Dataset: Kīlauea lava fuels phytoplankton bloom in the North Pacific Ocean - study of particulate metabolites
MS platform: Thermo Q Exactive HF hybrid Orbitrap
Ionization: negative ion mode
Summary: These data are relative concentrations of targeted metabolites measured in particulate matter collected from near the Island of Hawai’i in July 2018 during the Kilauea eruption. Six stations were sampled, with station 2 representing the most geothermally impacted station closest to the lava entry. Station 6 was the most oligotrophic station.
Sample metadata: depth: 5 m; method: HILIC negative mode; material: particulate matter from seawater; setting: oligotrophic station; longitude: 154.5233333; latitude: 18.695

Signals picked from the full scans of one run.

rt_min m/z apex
19.12 132.056 2.5e5
19.12 60.974 1.2e5
19.12 148.112 8.9e4
19.12 164.939 8.9e4
19.12 122.035 6.6e4
19.12 111.019 5.5e4
19.13 89.023 9.9e4
19.15 129.055 6.0e4
19.16 138.913 6.4e4
19.21 114.935 3.7e5
19.21 61.002 1.6e5
19.21 134.960 9.8e4
19.23 208.949 1.4e5
19.23 61.004 1.1e5
19.23 107.933 7.2e4
19.26 91.029 3.1e5
19.26 92.024 1.6e5
19.26 98.024 1.2e5
19.27 256.236 5.5e4
19.29 228.070 8.3e4
19.29 250.923 6.4e4
19.29 212.872 6.3e4
19.30 61.036 1.7e5
19.30 99.925 6.6e4
19.32 130.983 1.6e5
19.32 61.017 1.3e5
19.32 283.630 8.5e4
19.32 138.019 6.9e4
19.35 312.398 6.5e4
19.35 212.835 5.5e4
19.38 214.081 2.6e5
19.41 87.008 8.2e4
19.43 61.027 2.0e5
19.43 190.918 8.3e4
19.44 214.080 2.5e5
19.44 214.832 1.2e5
19.44 140.965 9.3e4
19.46 109.941 9.7e4
19.47 60.978 9.2e4
19.47 263.912 8.8e4
19.47 172.976 6.0e4
19.49 136.939 3.6e5
19.49 99.925 9.4e4
19.50 107.933 9.1e4
19.50 138.019 8.5e4
19.50 81.045 7.9e4
19.52 114.935 3.5e5
19.60 61.017 1.8e5
19.60 60.967 1.2e5
19.60 270.066 8.6e4
19.61 132.056 2.4e5
19.61 68.013 2.2e5
19.61 222.930 1.2e5
19.61 118.040 1.2e5
19.61 123.055 7.2e4
19.63 145.051 1.7e5
19.63 92.024 1.4e5
19.63 318.859 1.2e5
19.63 120.056 1.1e5
19.63 105.045 1.1e5
19.63 136.051 9.3e4
19.63 60.974 9.1e4
19.64 61.027 1.9e5
19.64 228.070 1.0e5
19.64 165.019 7.2e4
19.66 114.935 3.2e5
19.66 61.009 1.1e5
19.66 107.933 7.4e4
19.66 206.163 7.0e4
19.66 87.008 6.5e4
19.67 60.957 1.6e5
19.67 171.138 9.0e4
19.67 96.976 6.3e4
19.70 218.970 8.7e4
19.70 212.872 5.7e4
19.73 114.935 3.5e5
19.73 193.973 7.6e4
19.73 148.112 5.7e4
19.75 60.979 9.1e4
19.77 129.091 9.1e4
19.78 156.000 1.4e5
19.78 212.834 9.4e4
19.78 89.023 6.6e4
19.81 132.056 2.7e5
19.81 148.051 1.4e5
19.81 264.943 1.1e5
19.81 121.051 1.1e5
19.81 95.024 6.9e4
19.84 61.115 3.4e5
19.84 560.877 1.1e5
19.84 98.024 7.5e4
19.84 348.914 5.7e4
19.86 164.939 9.2e4
19.86 87.008 8.3e4
19.86 98.955 7.1e4
19.87 125.899 3.1e5
19.87 227.682 1.1e5
19.89 114.935 3.6e5
19.89 61.027 1.9e5
19.90 174.940 1.3e5
19.90 312.897 1.1e5
19.92 348.870 2.5e5
19.92 157.012 6.9e4
19.93 61.002 1.9e5
19.93 148.112 5.2e4
19.95 60.967 1.3e5
19.95 61.005 8.3e4
19.95 311.399 5.8e4
19.97 218.970 8.1e4
19.98 108.936 6.6e4
19.98 96.976 5.8e4
19.98 112.985 5.1e4
20.00 61.010 1.4e5
20.00 60.975 1.3e5
20.00 207.953 1.2e5
20.01 60.974 1.1e5
20.01 193.973 7.1e4
20.03 61.027 1.4e5
20.03 214.832 1.1e5
20.03 348.881 8.8e4
20.04 82.029 1.2e5
20.06 116.933 2.1e5
20.07 139.937 6.6e4
20.09 61.009 1.2e5
20.09 60.974 1.1e5
20.09 99.925 7.7e4
20.10 114.935 3.1e5
20.10 346.872 3.1e5
20.10 228.070 8.0e4
20.10 138.019 7.4e4
20.12 61.115 3.3e5
20.13 161.979 6.6e4
20.17 214.081 2.9e5
20.17 61.036 1.6e5
20.17 60.979 1.1e5
20.18 60.957 2.2e5
20.18 60.947 1.8e5
20.18 120.056 1.8e5
20.18 122.035 1.2e5
20.18 310.898 9.4e4
20.18 256.237 5.8e4
20.18 124.051 5.6e4
20.20 212.834 9.5e4
20.21 98.024 1.2e5
20.21 163.062 1.2e5
20.23 61.027 2.3e5
20.23 107.024 8.9e4
20.23 237.125 8.1e4
20.24 192.972 2.6e5
20.24 134.960 1.0e5
20.24 133.017 5.2e4
20.26 60.870 3.7e5
20.26 61.002 2.9e5
20.26 207.953 8.6e4
20.27 61.027 1.9e5
20.29 162.976 8.7e4
20.32 109.941 7.7e4
20.33 135.982 8.1e4
20.33 143.070 4.8e4
20.37 148.051 3.0e5
20.37 122.035 2.6e5
20.37 134.035 2.4e5
20.37 118.040 2.4e5
20.37 121.051 2.4e5
20.37 130.040 2.2e5
20.37 136.051 2.1e5
20.37 150.066 1.9e5
20.37 105.045 1.5e5
20.37 111.019 7.9e4
20.38 214.081 2.5e5
20.38 237.125 7.2e4
20.40 94.963 1.0e5
20.40 129.055 5.4e4
20.41 171.138 1.1e5
20.41 129.091 9.7e4
20.41 61.008 9.1e4
20.43 155.999 1.1e5
20.44 320.886 8.2e4
20.44 89.023 7.8e4
20.46 228.070 7.5e4
20.47 96.976 7.2e4
20.49 194.905 1.1e5
20.50 115.039 1.7e5
20.50 230.955 5.4e4
20.52 143.107 1.9e5
20.52 283.630 8.5e4
20.52 148.112 6.0e4
20.54 114.935 3.1e5
20.54 61.017 1.5e5
20.55 191.975 2.1e5
20.55 190.918 6.4e4
20.57 162.976 7.1e4
20.58 68.013 1.2e5
20.58 212.834 1.1e5
20.60 150.958 1.6e5
20.60 140.965 1.3e5
20.60 171.138 6.8e4
20.61 60.957 1.5e5
20.61 227.685 1.5e5
20.61 250.963 9.0e4
